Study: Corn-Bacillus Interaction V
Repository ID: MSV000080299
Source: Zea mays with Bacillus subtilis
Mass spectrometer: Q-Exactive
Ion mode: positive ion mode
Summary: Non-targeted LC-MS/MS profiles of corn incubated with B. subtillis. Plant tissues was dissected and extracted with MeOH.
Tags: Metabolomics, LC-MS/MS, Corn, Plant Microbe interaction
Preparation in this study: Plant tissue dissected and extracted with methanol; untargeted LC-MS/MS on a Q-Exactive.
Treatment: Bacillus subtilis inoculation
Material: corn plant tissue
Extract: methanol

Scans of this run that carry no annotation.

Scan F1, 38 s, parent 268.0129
(81.0705 433)|(84.9601 1711)|(88.9918 937)|(116.9676 1471)|(130.9818 3835)|(136.0625 627)|(155.0015 4097)|(157.0192 875)
(158.9985 1027)|(168.9821 456)|(173.0124 8105)|(174.0178 445)|(175.0280 1754)|(182.9993 1344)|(186.9915 4475)|(191.0251 1202)
(196.9953 1371)|(201.0102 4287)|(205.0020 2539)|(219.0177 6450)|(226.9893 911)|(228.9159 792)|(237.0284 1658)|(244.9969 8037)
(250.9697 745)|(262.9817 707)|(263.0072 10000)|(264.0151 1229)

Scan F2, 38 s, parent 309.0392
(84.9606 749)|(130.9836 1082)|(155.0015 1539)|(158.9986 251)|(161.0143 257)|(168.9830 542)|(173.0148 2571)|(175.0304 880)
(182.9998 639)|(186.9915 1865)|(191.0246 310)|(196.9944 273)|(201.0100 2103)|(205.0027 1199)|(219.0178 3765)|(220.0240 281)
(226.9901 642)|(237.0278 1292)|(244.9743 368)|(244.9968 7075)|(246.0030 461)|(250.9703 610)|(262.9820 530)|(263.0072 10000)
(264.0154 729)|(268.0169 593)|(281.0223 559)|(286.0276 277)

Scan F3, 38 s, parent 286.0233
(88.9916 207)|(130.9818 738)|(155.0016 1677)|(157.0196 422)|(158.9988 425)|(168.9813 542)|(173.0122 3186)|(175.0280 1345)
(182.9969 833)|(186.9914 2507)|(191.0225 508)|(196.9947 289)|(201.0070 3093)|(205.0022 1438)|(219.0177 3875)|(220.0247 392)
(226.9900 784)|(230.9851 384)|(237.0280 1281)|(244.9744 334)|(244.9968 6919)|(246.0006 696)|(248.9946 240)|(250.9709 355)
(263.0073 10000)|(264.0113 1004)

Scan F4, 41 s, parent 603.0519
(85.0666 221)|(140.9627 246)|(155.0035 365)|(157.0185 321)|(173.0151 1321)|(175.0302 1230)|(186.9935 1109)|(201.0074 4248)
(205.0045 446)|(219.0177 6367)|(220.0229 502)|(226.9889 576)|(237.0323 1163)|(244.9740 453)|(244.9966 6978)|(263.0073 10000)
(264.0148 616)|(327.0394 312)|(371.0369 485)|(415.0189 4102)|(416.0270 437)|(433.0362 516)|(584.5910 391)

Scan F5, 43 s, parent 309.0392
(76.0228 322)|(84.9605 822)|(93.0713 367)|(94.9359 342)|(101.0611 483)|(102.9931 381)|(130.9831 688)|(155.0030 567)
(173.0148 1973)|(175.0297 530)|(186.9937 1376)|(201.0103 1815)|(219.0181 4099)|(226.9885 510)|(237.0320 1416)|(245.0010 5825)
(246.0049 413)|(263.0074 10000)|(264.0134 733)|(268.0154 1312)

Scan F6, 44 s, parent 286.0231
(84.9604 1438)|(155.0028 709)|(173.0143 2478)|(186.9940 2573)|(201.0102 3428)|(219.0183 5039)|(237.0303 973)|(244.9965 5469)
(263.0073 10000)

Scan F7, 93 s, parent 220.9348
(84.9604 248)|(90.9767 6431)|(91.0542 2360)|(105.0707 321)|(118.0422 266)|(119.0492 10000)|(135.0444 2974)|(161.0611 357)
(161.0970 339)|(163.0390 6938)|(163.0757 3169)|(174.9868 528)|(176.9825 478)|(178.1227 9868)|(199.9983 712)|(205.1006 955)

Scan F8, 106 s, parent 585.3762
(84.0817 4673)|(102.0925 787)|(123.1184 2842)|(145.0513 739)|(184.1698 7251)|(185.1746 942)|(202.1103 7446)|(203.1127 513)
(247.2824 540)|(284.1852 3486)|(285.1883 1765)|(302.1988 793)|(450.4825 515)|(585.3762 10000)

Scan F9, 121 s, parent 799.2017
(136.0393 213)|(166.0499 351)|(169.0471 332)|(185.0420 8511)|(186.0457 589)|(191.0551 1367)|(203.0525 1736)|(209.9849 454)
(218.0424 274)|(231.0475 4978)|(232.0510 451)|(239.9962 265)|(246.0372 335)|(249.9790 228)|(266.9821 456)|(291.9883 226)
(396.0900 1447)|(397.0937 265)|(409.0991 292)|(426.1006 10000)|(427.1040 2048)|(428.1058 344)|(495.0842 271)

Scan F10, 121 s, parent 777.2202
(95.0500 293)|(110.0611 349)|(122.0613 261)|(123.0442 482)|(137.0474 476)|(138.0565 408)|(153.0565 476)|(166.0499 8784)
(167.0535 683)|(181.0371 1354)|(194.0448 10000)|(195.0483 1021)|(196.0605 5474)|(197.0643 539)|(212.0554 3831)|(213.0619 396)
(224.0247 297)|(224.0555 9209)|(225.0595 1060)|(242.0658 2114)|(243.0703 409)|(447.3470 419)

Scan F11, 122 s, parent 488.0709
(84.9607 1835)|(98.9761 771)|(102.0922 645)|(114.0984 526)|(144.9817 516)|(162.9929 1247)|(219.0207 1599)|(254.0371 657)
(255.0078 571)|(256.0526 511)|(266.0378 554)|(278.0343 718)|(282.0323 1857)|(284.0437 10000)|(285.0494 721)|(300.0386 9751)
(301.0448 958)|(302.0544 6440)|(312.0410 1400)|(318.0552 1610)|(322.0294 1443)|(324.0389 7095)|(325.0450 533)|(340.0342 3718)
(342.0495 6968)|(343.0579 851)|(358.0514 1743)|(382.0493 1218)

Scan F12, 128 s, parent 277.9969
(84.9598 10000)|(86.0966 305)|(102.9703 2130)|(120.9808 1075)|(149.0234 265)|(240.0180 341)|(258.0325 257)|(277.9956 352)

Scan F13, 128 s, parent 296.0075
(84.9598 10000)|(95.0502 221)|(102.9703 2024)|(120.9808 976)|(200.0296 1930)|(201.0382 461)|(204.9362 320)|(215.0229 349)
(217.0355 209)|(218.0438 211)|(222.9953 207)|(232.9320 948)|(240.0218 312)|(241.0056 373)|(246.0351 768)|(250.9387 624)
(254.0282 323)|(255.9937 214)|(256.0194 4355)|(257.0277 241)|(258.0317 272)|(268.0173 264)|(274.0296 1093)|(277.9969 1049)
(279.0055 229)|(296.0070 2213)

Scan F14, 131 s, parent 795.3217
(125.9048 427)|(145.0298 847)|(175.0407 1428)|(177.0546 10000)|(178.0593 477)|(207.0658 7432)|(208.0706 539)|(248.1311 545)
(265.1545 3069)|(616.4490 459)|(633.2789 2371)|(634.2816 725)|(667.8759 498)

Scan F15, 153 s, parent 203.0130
(84.9598 1245)|(102.9711 202)|(118.0233 755)|(118.0863 1310)|(127.0286 1635)|(132.0215 220)|(139.9822 2522)|(141.0259 4812)
(143.9982 253)|(150.0313 10000)|(159.0368 858)|(162.0078 807)|(198.0099 632)

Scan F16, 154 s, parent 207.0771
(84.9598 8159)|(102.9702 1715)|(120.9809 607)|(125.9862 1323)|(143.9969 3542)|(149.0597 834)|(162.0076 344)|(166.0500 10000)
(167.0535 1069)

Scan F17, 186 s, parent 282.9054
(93.0709 237)|(95.0501 230)|(121.0649 3447)|(143.0952 262)|(147.0441 10000)|(197.0152 795)|(202.1088 246)|(215.0263 300)
(223.1143 329)|(232.9318 269)|(260.9357 358)

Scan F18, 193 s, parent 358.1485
(81.0713 343)|(90.9772 397)|(94.0294 371)|(104.0135 368)|(130.1708 328)|(178.9364 486)|(188.9198 615)|(204.9359 430)
(206.9292 2578)|(211.0611 1998)|(224.9431 2086)|(255.0840 4626)|(256.0894 407)|(258.1546 383)|(311.1461 10000)|(312.1542 591)
(313.1288 712)|(336.8913 638)|(358.1495 3093)

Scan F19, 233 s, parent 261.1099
(84.9607 537)|(90.9767 10000)|(192.9407 386)|(237.9121 624)|(261.1136 5952)

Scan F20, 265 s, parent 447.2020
(83.0495 299)|(93.0715 227)|(105.0710 1621)|(113.0008 280)|(119.0863 550)|(126.9304 241)|(133.0648 10000)|(134.0694 1129)
(147.0662 421)|(248.7433 284)|(279.1259 289)|(337.2776 484)|(356.8229 276)|(406.4696 233)

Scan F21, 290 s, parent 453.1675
(453.1675 10000)

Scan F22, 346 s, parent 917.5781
(458.2188 1293)|(487.2220 1161)|(503.2520 1266)|(517.2228 3772)|(518.2254 2211)|(519.2473 649)|(530.2388 1383)|(537.2601 1300)
(547.2432 628)|(551.2665 10000)|(552.2722 5474)|(553.2776 655)|(561.2625 1592)|(565.2451 2155)|(578.2605 624)|(579.2635 2903)
(580.2471 1344)|(589.2568 1567)|(590.2653 1517)|(607.2671 1487)|(621.2728 5576)|(622.2775 2654)|(638.2725 657)|(639.2836 5869)
(640.2936 1893)|(641.2743 632)|(899.5631 668)|(917.5682 1953)

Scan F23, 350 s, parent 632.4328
(81.0705 228)|(89.0603 224)|(95.0861 273)|(107.0867 807)|(121.1023 256)|(151.0770 249)|(165.0929 486)|(193.0859 1703)
(209.0826 210)|(211.0966 10000)|(212.1034 1534)|(271.1218 699)|(293.1749 236)

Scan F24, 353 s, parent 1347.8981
(383.1411 521)|(439.2027 989)|(440.2043 416)|(495.2657 1609)|(496.2688 872)|(497.2721 487)|(498.2781 258)|(551.3282 802)
(552.3320 454)|(553.3356 300)|(573.4871 549)|(574.5029 209)|(575.5043 349)|(607.3904 809)|(608.3922 371)|(609.4011 333)
(610.4124 224)|(663.4565 475)|(664.4601 483)|(665.4601 525)|(666.4652 405)|(685.4356 10000)|(686.4391 4170)|(687.4435 432)

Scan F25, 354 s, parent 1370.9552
(81.0700 221)|(95.0855 276)|(327.0776 516)|(383.1409 1963)|(384.1442 520)|(439.2032 4841)|(440.2067 1532)|(441.2102 210)
(495.2658 10000)|(496.2690 3525)|(497.2723 431)|(551.3282 4814)|(552.3317 1865)|(553.3348 328)|(573.4891 404)|(575.5032 348)
(607.3911 4312)|(608.3945 1960)|(609.3989 361)|(663.4539 6152)|(664.4574 3435)|(665.4606 722)|(708.5118 541)|(709.5094 232)

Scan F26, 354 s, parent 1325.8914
(327.0785 1492)|(383.1407 3796)|(384.1520 686)|(439.1477 351)|(439.2031 7075)|(440.2069 1904)|(495.2659 10000)|(496.2682 2725)
(551.3284 5430)|(552.3318 1650)|(607.3912 5576)|(608.3950 2096)|(609.4058 241)|(663.4543 3667)|(664.4576 1718)

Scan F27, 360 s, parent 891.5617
(423.2178 9126)|(424.2226 3979)|(440.2229 717)|(481.2316 1311)|(483.2466 1433)|(484.2532 1249)|(495.2429 1875)|(496.2483 1930)
(509.2299 1317)|(511.2382 839)|(525.2581 925)|(526.2625 494)|(527.2756 1536)|(539.2424 7744)|(553.2547 480)|(568.2788 980)
(569.2651 2327)|(570.2454 3486)|(571.2547 7578)|(572.2598 2034)|(612.2579 7314)|(613.2645 10000)|(614.2687 3193)|(615.2767 988)
(847.5882 963)|(848.5647 515)|(849.5668 1479)|(891.5660 2454)

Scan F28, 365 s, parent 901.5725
(475.2220 1165)|(485.2337 2020)|(486.2399 789)|(499.2125 1107)|(503.2451 1736)|(515.2460 2346)|(516.2513 909)|(517.2224 1674)
(529.2241 959)|(531.2390 6562)|(532.2421 2678)|(545.2175 4917)|(546.2200 1896)|(549.2501 946)|(559.2341 2544)|(560.2380 1055)
(563.2671 6108)|(564.2699 2778)|(573.2130 1218)|(591.2604 10000)|(592.2638 4031)|(605.2396 6406)|(606.2428 2751)|(621.2341 1066)
(622.2593 1004)|(623.2856 2920)|(624.2869 1329)|(901.5813 883)

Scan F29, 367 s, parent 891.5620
(423.2180 10000)|(424.2222 4375)|(440.2185 729)|(481.2245 1205)|(483.2404 1373)|(484.2462 800)|(495.2376 2095)|(496.2473 2123)
(497.2349 751)|(509.2298 1510)|(510.2316 992)|(511.2299 807)|(525.2499 1060)|(527.2657 1511)|(539.2413 9717)|(568.2697 1165)
(569.2650 3030)|(570.2603 3718)|(571.2544 7651)|(572.2582 2603)|(612.2581 8667)|(613.2645 9595)|(614.2684 3269)|(615.2624 1046)
(847.5707 881)|(849.5549 1223)|(850.5464 704)|(891.5621 2573)

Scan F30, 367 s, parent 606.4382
(107.0869 427)|(149.0979 667)|(172.1141 677)|(189.1274 2126)|(190.1257 1425)|(216.1396 842)|(217.1037 585)|(217.1262 3945)
(218.1285 509)|(233.1298 851)|(234.1525 456)|(235.1335 2744)|(258.1485 7144)|(259.1554 1165)|(276.1589 10000)|(277.1675 1953)
(294.1719 431)|(304.1569 1149)|(322.1649 5391)|(335.2710 825)|(336.1862 2661)|(336.2752 457)|(364.1826 1466)|(434.2901 4263)
(435.3019 1465)|(493.4062 565)|(494.3197 468)|(606.4383 3330)

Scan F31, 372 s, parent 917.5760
(465.2289 2991)|(466.2406 774)|(477.2733 758)|(479.2443 912)|(480.2529 1265)|(491.2164 830)|(503.2443 8384)|(504.2472 3015)
(521.2560 2715)|(522.2579 1240)|(535.2796 670)|(547.2421 767)|(552.2737 2622)|(553.2764 1058)|(565.2448 7778)|(566.2482 3342)
(579.2609 8604)|(580.2639 4675)|(581.2426 2656)|(599.2495 1495)|(607.2562 2036)|(608.2691 791)|(639.2817 10000)|(640.2852 5332)
(641.2816 1015)|(859.5414 1208)|(885.5497 933)|(917.5760 4451)

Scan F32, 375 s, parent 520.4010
(135.0821 201)|(145.1021 211)|(149.0982 2021)|(163.1138 760)|(190.1231 1562)|(191.1069 3164)|(192.1126 737)|(208.1364 858)
(209.1205 981)|(219.1030 222)|(232.1333 2098)|(233.1403 259)|(250.1203 471)|(250.1437 10000)|(251.1475 1255)|(278.1381 3340)
(279.1452 299)|(296.1490 1333)|(408.2818 716)|(447.3564 250)|(520.4011 4546)

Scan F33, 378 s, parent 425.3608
(142.1243 1188)|(425.3600 10000)

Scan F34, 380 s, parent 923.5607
(406.1871 234)|(522.2036 246)|(537.2258 10000)|(538.2291 3916)|(539.2338 529)|(581.2156 469)|(613.2421 1309)|(614.2479 561)
(645.2689 3303)|(646.2715 1707)|(647.2686 240)|(755.4623 588)|(756.4603 388)|(923.5659 2015)

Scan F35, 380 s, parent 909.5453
(87.9646 444)|(95.0861 793)|(123.1184 496)|(141.0241 473)|(153.0487 380)|(248.7526 422)|(264.2166 488)|(300.1663 473)
(349.3691 464)|(356.3816 385)|(537.2270 4177)|(538.2404 785)|(555.2454 2483)|(581.2162 7173)|(582.2183 3635)|(587.2653 541)
(600.2454 519)|(613.2530 774)|(631.2531 10000)|(632.2549 5420)|(909.5479 5732)

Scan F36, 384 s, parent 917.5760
(465.2282 3286)|(466.2314 1180)|(477.2717 921)|(479.2439 1108)|(480.2510 1198)|(491.2156 1059)|(503.2438 10000)|(504.2467 4409)
(521.2549 3862)|(522.2594 1609)|(547.2343 2302)|(548.2507 1006)|(552.2740 3318)|(553.2860 1049)|(565.2441 9541)|(566.2474 3977)
(579.2606 9365)|(580.2645 4946)|(581.2657 1281)|(606.2454 1135)|(607.2542 3999)|(608.2587 1478)|(639.2809 9634)|(640.2849 4109)
(641.2919 1372)|(885.5511 3123)|(886.5559 2145)|(917.5763 4099)

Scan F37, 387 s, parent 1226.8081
(188.0833 207)|(203.1065 1415)|(219.1019 264)|(219.1745 868)|(259.1689 10000)|(260.1723 1667)

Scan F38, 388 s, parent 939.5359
(107.0869 403)|(296.1688 401)|(314.1780 398)|(342.1755 371)|(378.1975 1425)|(388.1797 446)|(434.1814 2123)|(435.1887 369)
(447.3542 493)|(497.1909 1328)|(498.1925 439)|(514.2453 439)|(530.2149 473)|(553.2234 399)|(556.1964 6455)|(557.1973 4155)
(558.2041 540)|(570.2252 579)|(573.9406 357)|(591.2730 450)|(601.2385 483)|(602.2440 715)|(629.2276 10000)|(630.2285 5220)
(631.2406 1614)|(661.2603 2742)|(661.3535 1238)|(662.2531 2262)

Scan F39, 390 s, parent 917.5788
(465.2282 3069)|(466.2332 1098)|(477.2659 1159)|(479.2441 1216)|(480.2504 1250)|(491.2178 862)|(503.2442 10000)|(504.2475 4648)
(521.2545 3555)|(522.2565 1287)|(547.2347 2888)|(548.2357 1554)|(552.2726 4292)|(553.2780 1306)|(565.2443 7300)|(566.2473 2981)
(579.2604 8926)|(580.2646 4941)|(606.2451 2391)|(607.2552 5527)|(608.2610 2155)|(621.2826 890)|(639.2803 8345)|(640.2833 4119)
(799.5694 906)|(885.5522 5537)|(886.5538 4458)|(917.5775 3723)

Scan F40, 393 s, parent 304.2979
(81.9073 150)|(91.0542 4351)|(92.0581 169)|(113.0600 172)|(129.9890 161)|(212.2406 2472)|(213.2428 303)|(304.2992 10000)

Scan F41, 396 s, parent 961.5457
(539.1659 336)|(539.2414 10000)|(540.2441 4150)|(541.2526 377)|(560.2247 213)|(561.2218 1824)|(562.2332 686)|(615.2676 213)
(616.2712 235)|(619.2435 279)|(893.5577 1346)|(894.5802 828)|(915.5479 330)|(916.5555 305)

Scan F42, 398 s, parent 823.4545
(81.0706 248)|(87.0448 292)|(89.0606 269)|(101.0717 386)|(117.0922 389)|(124.0820 245)|(124.9381 381)|(146.0951 321)
(156.9638 2452)|(196.9973 742)|(238.0732 234)|(262.2566 425)|(288.1631 364)|(317.2264 239)|(325.2119 2725)|(326.2199 714)
(332.1535 336)|(334.1713 1304)|(350.1646 433)|(352.1823 1075)|(447.3517 274)|(453.2361 1556)|(454.2461 407)|(475.2191 2301)
(476.2281 345)|(755.4593 10000)|(756.4641 5083)|(757.4808 1166)

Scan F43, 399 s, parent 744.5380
(81.0708 986)|(95.0865 983)|(102.0684 327)|(109.1023 383)|(115.0757 287)|(117.0926 258)|(176.9936 363)|(195.0030 7578)
(216.1412 854)|(234.1512 451)|(244.1334 1703)|(253.1107 439)|(262.1465 369)|(272.1296 282)|(290.1419 831)|(305.1765 961)
(308.1483 1875)|(309.1544 336)|(460.2766 1389)|(461.2748 412)|(551.5120 385)|(572.3887 1455)|(573.4040 1156)|(575.5153 279)
(632.4230 393)|(684.5211 1602)|(685.5330 875)|(744.5405 10000)

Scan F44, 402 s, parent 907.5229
(525.2255 1282)|(526.2379 501)|(553.2210 10000)|(554.2238 3931)|(555.2361 451)|(597.2158 230)|(629.2372 1564)|(630.2397 571)
(907.5322 646)

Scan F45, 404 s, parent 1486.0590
(510.2005 255)|(539.2415 10000)|(540.2446 2981)|(541.2466 200)|(615.2584 511)|(893.5547 1416)|(894.5573 853)

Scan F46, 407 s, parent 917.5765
(465.2278 2839)|(466.2408 1012)|(477.2712 797)|(479.2533 998)|(480.2525 1559)|(491.2204 1290)|(501.2387 833)|(503.2438 10000)
(504.2476 3740)|(521.2520 3003)|(522.2658 892)|(547.2322 2742)|(548.2371 1114)|(552.2711 3313)|(553.2753 1187)|(565.2451 6094)
(566.2485 2471)|(579.2607 8086)|(580.2641 3535)|(606.2500 1637)|(607.2549 5708)|(608.2584 1814)|(639.2807 7397)|(640.2825 2947)
(885.5521 5889)|(886.5570 4048)|(887.5765 1016)|(917.5726 3325)

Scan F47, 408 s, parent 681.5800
(92.8792 326)|(102.0683 464)|(134.9825 819)|(190.1237 770)|(192.1399 1470)|(208.1008 410)|(264.1225 3408)|(265.1286 645)
(282.1332 3101)|(283.1400 836)|(495.2708 458)|(571.4752 659)|(615.4957 10000)

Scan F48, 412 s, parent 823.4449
(117.0918 278)|(124.0814 283)|(124.9390 573)|(133.0868 215)|(146.0950 209)|(156.9638 2369)|(196.9978 690)|(260.2389 482)
(325.2110 2324)|(326.2157 404)|(453.2386 1218)|(454.2444 299)|(475.2195 2445)|(476.2335 485)|(755.4595 10000)|(756.4631 5806)
(757.4677 1252)

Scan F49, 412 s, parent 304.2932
(91.0543 10000)|(92.0584 1010)|(113.0603 259)|(129.9887 455)|(212.2374 5702)|(213.2438 1049)|(216.7934 237)

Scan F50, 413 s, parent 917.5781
(465.2299 3235)|(466.2383 1831)|(477.2676 1449)|(479.2512 715)|(480.2603 645)|(491.2139 748)|(503.2428 10000)|(504.2453 3174)
(521.2649 2593)|(531.2441 664)|(537.2562 685)|(547.2419 2515)|(552.2839 2822)|(553.2787 871)|(565.2449 6367)|(566.2479 3340)
(579.2595 7393)|(580.2647 4868)|(606.2552 1772)|(607.2551 5234)|(608.2684 1688)|(638.2835 739)|(639.2780 7412)|(640.2833 3481)
(641.2811 685)|(885.5472 3940)|(886.5620 3157)|(887.5755 717)

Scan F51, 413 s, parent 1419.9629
(79.0554 919)|(81.0711 3657)|(83.0865 513)|(91.0548 438)|(93.0711 991)|(95.0868 3245)|(107.0866 643)|(109.1028 1191)
(119.0869 401)|(121.1025 504)|(123.1185 1042)|(133.1028 470)|(134.9839 10000)|(161.1344 401)|(453.2444 504)|(575.5101 515)
(595.4822 406)|(597.4854 4136)|(598.5045 1382)|(599.5030 7583)|(600.5184 456)|(621.4848 5171)|(622.4911 2815)|(709.4794 3098)
(710.4976 1061)|(733.4765 5029)|(734.4797 2783)|(735.5016 404)

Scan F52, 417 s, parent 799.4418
(81.0704 440)|(87.0446 289)|(89.0604 278)|(93.0703 292)|(102.0687 262)|(109.1022 384)|(117.0922 491)|(124.0818 376)
(135.1181 315)|(146.0951 476)|(156.9641 2280)|(184.0752 546)|(235.1776 261)|(262.2534 3408)|(263.2596 926)|(301.2158 1221)
(325.2130 277)|(451.2271 522)|(453.2397 346)|(475.2191 1792)|(600.5764 426)|(601.5862 394)|(609.0328 278)|(730.4594 449)
(731.3395 517)|(731.4586 10000)|(732.4619 4570)|(733.4803 1339)

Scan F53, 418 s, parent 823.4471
(124.0824 374)|(124.9389 444)|(156.9637 2097)|(196.9975 560)|(325.2108 2059)|(326.2203 508)|(453.2381 1362)|(454.2484 208)
(475.2191 2505)|(476.2290 406)|(755.4589 10000)|(756.4627 5254)|(757.4673 1158)
